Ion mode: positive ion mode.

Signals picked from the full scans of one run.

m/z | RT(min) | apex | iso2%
647.145 | 4.88 | 3.7e2 | -
340.088 | 4.88 | 3.6e2 | -
208.078 | 4.88 | 3.6e2 | -
394.054 | 4.88 | 2.9e2 | -
353.025 | 4.88 | 2.3e2 | -
341.094 | 4.88 | 2.2e2 | -
231.983 | 4.88 | 2.0e2 | -
438.044 | 4.88 | 1.5e2 | -
397.026 | 4.88 | 1.3e2 | -
339.082 | 4.88 | 1.2e2 | -
225.083 | 4.88 | 1.2e2 | -
741.106 | 4.88 | 9.8e1 | -
233.978 | 4.88 | 8.8e1 | -
440.037 | 4.88 | 7.2e1 | -
477.049 | 4.88 | 4.3e1 | -
177.059 | 4.91 | 1.6e2 | -
365.181 | 4.91 | 1.6e2 | -
207.070 | 4.93 | 5.8e2 | -
109.105 | 4.93 | 6.3e1 | -
207.067 | 4.95 | 1.1e3 | -
397.017 | 4.95 | 5.0e2 | -
358.122 | 4.95 | 2.4e2 | -
399.013 | 4.95 | 2.3e2 | -
435.037 | 4.95 | 1.1e2 | -
182.196 | 4.95 | 3.4e1 | -
431.040 | 4.95 | 3.3e1 | -
178.041 | 4.98 | 3.2e2 | -
114.041 | 4.98 | 1.9e2 | -
139.994 | 4.98 | 3.4e1 | -
140.997 | 5.00 | 4.3e1 | -
141.963 | 5.00 | 3.5e1 | -
177.061 | 5.02 | 5.6e1 | -
1060.445 | 5.03 | 1.4e2 | -
736.326 | 5.03 | 7.1e1 | -
355.127 | 5.07 | 6.3e1 | -
563.089 | 5.07 | 3.5e1 | -
475.123 | 5.08 | 7.4e1 | -
436.233 | 5.08 | 5.0e1 | -
140.955 | 5.08 | 4.0e1 | -
331.145 | 5.08 | 3.9e1 | -
209.162 | 5.19 | 3.3e1 | -
140.958 | 5.20 | 4.2e1 | -
154.972 | 5.27 | 3.5e1 | -
487.133 | 5.29 | 1.4e2 | -
364.208 | 5.29 | 3.4e1 | -
427.065 | 5.32 | 5.1e1 | -
137.968 | 5.34 | 3.6e1 | -
111.022 | 5.37 | 3.7e1 | -
141.000 | 5.39 | 4.7e1 | -
184.991 | 5.41 | 6.0e1 | -
140.995 | 5.42 | 5.9e1 | -
141.966 | 5.48 | 4.3e1 | -
140.999 | 5.54 | 4.7e1 | -
111.023 | 5.56 | 7.3e1 | -
138.984 | 5.56 | 5.7e1 | -
139.992 | 5.56 | 3.6e1 | -
209.160 | 5.58 | 3.9e1 | -
140.994 | 5.61 | 4.9e1 | -
154.972 | 5.65 | 3.5e1 | -
202.131 | 5.68 | 2.0e2 | -
145.959 | 5.68 | 6.6e1 | -
457.221 | 5.73 | 2.2e2 | -
209.161 | 5.73 | 8.7e1 | -
809.348 | 5.75 | 5.3e1 | -
137.969 | 5.76 | 4.6e1 | -
140.957 | 5.78 | 5.2e1 | -
101.969 | 5.78 | 3.9e1 | -
101.012 | 5.80 | 3.8e1 | -
439.208 | 5.82 | 1.1e2 | -
191.150 | 5.82 | 9.7e1 | -
111.022 | 5.82 | 5.1e1 | -
513.141 | 5.82 | 3.9e1 | -
171.144 | 6.00 | 1.2e2 | -
355.127 | 6.00 | 1.1e2 | -
475.127 | 6.02 | 8.1e1 | -
101.972 | 6.02 | 3.3e1 | -
140.997 | 6.07 | 5.6e1 | -
133.980 | 6.10 | 4.4e1 | -
543.223 | 6.12 | 1.1e2 | -
111.023 | 6.21 | 5.9e1 | -
113.966 | 6.22 | 4.1e1 | -
186.964 | 6.24 | 3.8e1 | -
111.022 | 6.31 | 7.3e1 | -
184.994 | 6.31 | 6.2e1 | -
543.218 | 6.33 | 1.4e2 | -
161.101 | 6.34 | 3.9e1 | -
409.007 | 6.36 | 3.5e1 | -
186.976 | 6.39 | 5.4e1 | -
545.239 | 6.44 | 1.9e2 | -
601.164 | 6.44 | 3.7e1 | -
139.992 | 6.50 | 4.3e1 | -
186.967 | 6.53 | 5.2e1 | -
505.210 | 6.63 | 5.4e1 | -
505.200 | 6.67 | 5.0e1 | -
125.969 | 6.72 | 3.4e1 | -
184.994 | 6.73 | 5.8e1 | -
101.969 | 6.73 | 4.3e1 | -
141.964 | 6.78 | 5.7e1 | -
154.973 | 6.84 | 3.6e1 | -
138.983 | 6.85 | 6.6e1 | -
140.957 | 6.94 | 5.8e1 | -
184.994 | 6.95 | 5.7e1 | -
117.964 | 6.97 | 9.3e1 | -
137.969 | 6.97 | 4.4e1 | -
139.994 | 6.97 | 3.8e1 | -
115.968 | 7.06 | 1.9e2 | -
184.991 | 7.09 | 6.7e1 | -
143.964 | 7.11 | 1.3e2 | -
111.021 | 7.11 | 1.2e2 | -
112.020 | 7.11 | 4.8e1 | -
140.995 | 7.12 | 5.2e1 | -
140.999 | 7.16 | 5.0e1 | -
158.967 | 7.18 | 8.4e1 | -
138.986 | 7.18 | 5.9e1 | -
139.993 | 7.19 | 3.6e1 | -
133.979 | 7.35 | 4.5e1 | -
186.961 | 7.40 | 3.6e1 | -
113.968 | 7.46 | 5.5e1 | -
145.960 | 7.50 | 6.5e1 | -
141.966 | 7.50 | 5.3e1 | -
186.970 | 7.80 | 6.0e1 | -
112.019 | 7.80 | 4.1e1 | -
101.510 | 7.84 | 5.3e1 | -
140.955 | 7.99 | 5.2e1 | -
141.963 | 7.99 | 4.9e1 | -
140.958 | 8.23 | 4.9e1 | -
228.203 | 8.25 | 4.6e1 | -
101.971 | 8.30 | 3.7e1 | -
184.993 | 8.43 | 5.7e1 | -
125.970 | 8.43 | 3.3e1 | -
137.969 | 8.57 | 5.0e1 | -
186.965 | 8.59 | 4.4e1 | -
141.000 | 8.64 | 4.2e1 | -
138.985 | 8.65 | 5.5e1 | -
387.195 | 8.65 | 3.8e1 | -
101.969 | 8.71 | 4.7e1 | -
186.970 | 8.72 | 4.8e1 | -
139.992 | 8.74 | 3.8e1 | -
184.991 | 8.82 | 6.1e1 | -
140.956 | 8.84 | 4.4e1 | -
140.997 | 8.88 | 4.6e1 | -
145.962 | 8.89 | 5.4e1 | -
325.048 | 8.98 | 4.9e1 | -
141.965 | 8.98 | 4.4e1 | -
405.221 | 8.99 | 6.3e1 | -
281.107 | 8.99 | 5.7e1 | -
419.239 | 9.01 | 6.5e1 | -
222.055 | 9.01 | 4.9e1 | -
489.259 | 9.10 | 7.6e1 | -
281.112 | 9.10 | 6.0e1 | -
355.114 | 9.10 | 4.6e1 | -
202.992 | 9.10 | 3.8e1 | -
388.195 | 9.11 | 4.2e2 | 4
404.218 | 9.11 | 2.4e2 | -
489.119 | 9.11 | 1.8e2 | 46
369.177 | 9.11 | 5.6e1 | -
486.110 | 9.11 | 4.3e1 | -
387.187 | 9.13 | 1.4e3 | -
466.234 | 9.13 | 2.1e2 | -
790.405 | 9.13 | 1.6e2 | -
323.052 | 9.13 | 1.1e2 | -
267.131 | 9.13 | 8.7e1 | -
222.057 | 9.13 | 5.2e1 | -
355.120 | 9.13 | 3.9e1 | -
474.261 | 9.15 | 2.6e2 | -
121.068 | 9.15 | 2.5e2 | -
105.073 | 9.15 | 1.5e2 | -
432.253 | 9.15 | 5.4e1 | -
471.261 | 9.15 | 3.8e1 | -
488.277 | 9.17 | 1.1e2 | -
325.046 | 9.17 | 5.9e1 | -
140.959 | 9.18 | 5.2e1 | -
184.993 | 9.32 | 5.8e1 | -
138.984 | 9.34 | 6.1e1 | -
145.960 | 9.34 | 6.1e1 | -
113.967 | 9.37 | 5.8e1 | -
140.954 | 9.37 | 3.6e1 | -
139.992 | 9.42 | 4.2e1 | -
140.999 | 9.44 | 5.4e1 | -
184.991 | 9.45 | 5.7e1 | -
186.962 | 9.47 | 3.4e1 | -
111.022 | 9.51 | 1.7e2 | -
112.020 | 9.51 | 7.3e1 | -
100.015 | 9.51 | 7.3e1 | -
141.962 | 9.56 | 4.1e1 | -
101.969 | 9.57 | 5.1e1 | -
140.994 | 9.59 | 5.0e1 | -
186.985 | 9.71 | 3.6e1 | -
145.958 | 9.78 | 5.0e1 | -
209.195 | 9.79 | 6.7e1 | -
101.013 | 9.81 | 4.4e1 | -
209.198 | 9.88 | 5.8e1 | -
140.996 | 9.88 | 5.0e1 | -
140.957 | 9.88 | 3.9e1 | -
137.967 | 9.90 | 3.6e1 | -
145.957 | 10.12 | 5.2e1 | -
253.223 | 10.13 | 2.0e2 | -
135.121 | 10.13 | 7.4e1 | -
191.185 | 10.17 | 1.1e2 | -
139.995 | 10.17 | 3.4e1 | -
